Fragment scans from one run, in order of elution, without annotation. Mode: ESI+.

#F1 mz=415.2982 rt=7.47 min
strong (>30%): 283.263
medium (5-30%): 89.060 90.058 133.083 177.113 284.269 295.262
weak (<5%): 87.042 99.117 124.083 137.127 236.257 274.162 285.262

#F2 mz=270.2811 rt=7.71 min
strong (>30%): 270.277
weak (<5%): 167.138

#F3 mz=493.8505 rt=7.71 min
strong (>30%): 283.263
medium (5-30%): 89.058 117.091 284.267 477.379
weak (<5%): 133.086 177.114 204.925 215.082 232.129 239.145 315.305 375.366 482.855

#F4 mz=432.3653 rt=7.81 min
strong (>30%): 309.280
medium (5-30%): 94.066 98.987 109.102 119.087 151.094 177.121 235.238 255.237 283.263 284.267 297.284 310.287 430.363

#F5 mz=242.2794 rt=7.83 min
strong (>30%): 242.282
medium (5-30%): 184.212
weak (<5%): 163.143 167.143

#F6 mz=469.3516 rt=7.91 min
strong (>30%): 469.349
medium (5-30%): 119.083 122.068 127.023 161.139 171.135 172.139 227.199 265.172 267.267 329.225 342.287 467.371 467.539

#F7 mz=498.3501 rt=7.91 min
strong (>30%): 311.294 312.296
medium (5-30%): 89.060 133.085 177.111 495.333 495.826 498.349
weak (<5%): 87.044 131.065 171.139 221.137 265.174 313.298

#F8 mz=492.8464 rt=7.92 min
strong (>30%): 311.294
medium (5-30%): 89.059 133.083 171.140 177.109 199.169 221.141 297.278 312.297
weak (<5%): 81.070 83.086 95.085 227.200 298.282

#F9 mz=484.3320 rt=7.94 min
strong (>30%): 311.293
medium (5-30%): 89.058 133.087 267.270 312.299
weak (<5%): 87.046 166.093 177.107 182.151 185.134 188.100 313.295 367.108 481.357

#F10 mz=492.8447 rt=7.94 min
strong (>30%): 311.293
medium (5-30%): 89.059 133.085 177.111 297.279 312.296
weak (<5%): 83.087 124.080 131.066 155.096 166.086 171.139 221.138 267.268

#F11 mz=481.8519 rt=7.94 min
strong (>30%): 311.294
medium (5-30%): 89.060 103.037 133.087 267.266 312.298 463.399
weak (<5%): 83.079 166.089 171.140 227.198 287.184 377.210 480.307

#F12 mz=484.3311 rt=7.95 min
strong (>30%): 311.294
medium (5-30%): 89.058 312.299
weak (<5%): 85.102 95.085 109.097 133.084 210.113 232.131 267.267 313.272 313.304 481.256 481.349

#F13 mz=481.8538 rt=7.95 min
strong (>30%): 311.294
medium (5-30%): 89.059 177.114 312.299
weak (<5%): 85.102 95.085 109.099 123.116 133.086 239.146 267.266 312.268 333.191 463.393

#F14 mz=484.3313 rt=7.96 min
strong (>30%): 311.294
medium (5-30%): 89.058 133.085 312.299
weak (<5%): 81.071 85.099 87.044 95.084 109.100 166.088 173.151 177.115 210.114 267.270

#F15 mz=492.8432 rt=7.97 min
strong (>30%): 311.293
medium (5-30%): 89.059 133.086 177.110 267.268 312.298
weak (<5%): 87.043 95.084 155.101 227.202 265.161 297.281 313.295 492.847

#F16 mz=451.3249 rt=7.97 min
strong (>30%): 133.084 311.293
medium (5-30%): 89.059 134.088 171.135 177.111 221.137 227.203 267.266 312.296
weak (<5%): 87.042 98.986 155.095 265.162

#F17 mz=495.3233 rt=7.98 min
strong (>30%): 311.294 312.301 495.322
medium (5-30%): 87.043 89.060 133.085 155.100 177.112 313.300
weak (<5%): 80.054 85.099 221.135 228.201 484.822

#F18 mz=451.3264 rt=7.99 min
strong (>30%): 311.296
medium (5-30%): 89.059 133.085 177.112 183.177 312.296
weak (<5%): 80.055 134.086 146.092 199.125 217.052 221.135 267.270 313.298

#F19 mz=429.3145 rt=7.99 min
strong (>30%): 311.296
medium (5-30%): 85.099 89.062 133.088 146.070 146.864 171.137 172.140 199.132 281.105 312.246 312.293 427.312
weak (<5%): 81.069

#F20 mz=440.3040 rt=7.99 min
strong (>30%): 267.270 311.300
medium (5-30%): 85.026 86.103 89.054 103.073 135.086 166.094 199.173 217.093 312.301 383.316 422.382 437.246

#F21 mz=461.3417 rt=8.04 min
strong (>30%): 283.260 311.294
medium (5-30%): 133.084 136.001 177.110 179.184 218.021 224.120 284.261 291.197 312.289 411.228 458.778 459.282

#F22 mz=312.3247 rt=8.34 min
strong (>30%): 312.328
medium (5-30%): 102.095 212.877

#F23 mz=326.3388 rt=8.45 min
strong (>30%): 284.294 326.342
medium (5-30%): 84.082 125.055 200.109 217.193 284.353 285.288 286.309 324.320
weak (<5%): 256.299 285.181 309.222 310.280

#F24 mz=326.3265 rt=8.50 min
strong (>30%): 284.294
medium (5-30%): 285.300
weak (<5%): 85.103 97.100 109.100 201.177 212.940 229.187 285.240 288.357 310.301 324.326 324.367

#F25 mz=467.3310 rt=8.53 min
strong (>30%): 467.334
medium (5-30%): 127.146 135.100 177.111 221.220 227.203 249.860 299.070 313.273 324.298 341.287 407.207 422.435 464.436

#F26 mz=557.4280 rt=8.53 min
strong (>30%): 555.387
medium (5-30%): 117.090
weak (<5%): 86.036 86.058 115.112 144.103 166.083 173.151 175.146 204.158 243.189 379.348 538.458 554.428

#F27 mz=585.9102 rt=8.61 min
strong (>30%): 227.200
medium (5-30%): 135.116 199.167 228.203 582.402 582.903 583.425 585.913
weak (<5%): 133.079 235.162 283.270 345.351 405.372 583.928

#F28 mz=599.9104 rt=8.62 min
strong (>30%): 227.200
medium (5-30%): 228.203 255.229 597.405 597.518
weak (<5%): 115.083 180.795 183.173 185.131 186.106 311.272 312.296 345.220 597.433

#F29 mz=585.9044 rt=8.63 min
strong (>30%): 227.200
medium (5-30%): 199.165 228.204 582.906 583.445 585.908
weak (<5%): 87.043 117.090 133.083 151.149 255.232 311.292 558.010 582.865

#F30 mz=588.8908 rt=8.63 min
strong (>30%): 227.199 588.888
medium (5-30%): 133.084 183.174 228.203 255.232 309.289 585.431 585.904 586.415 586.917
weak (<5%): 189.161 199.136 585.491

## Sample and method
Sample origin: Homo sapiens
MS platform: maXis impact HD
Sample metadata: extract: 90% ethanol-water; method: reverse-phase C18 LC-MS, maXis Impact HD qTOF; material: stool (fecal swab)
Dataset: American Gut Phase 1 - Metabolomics
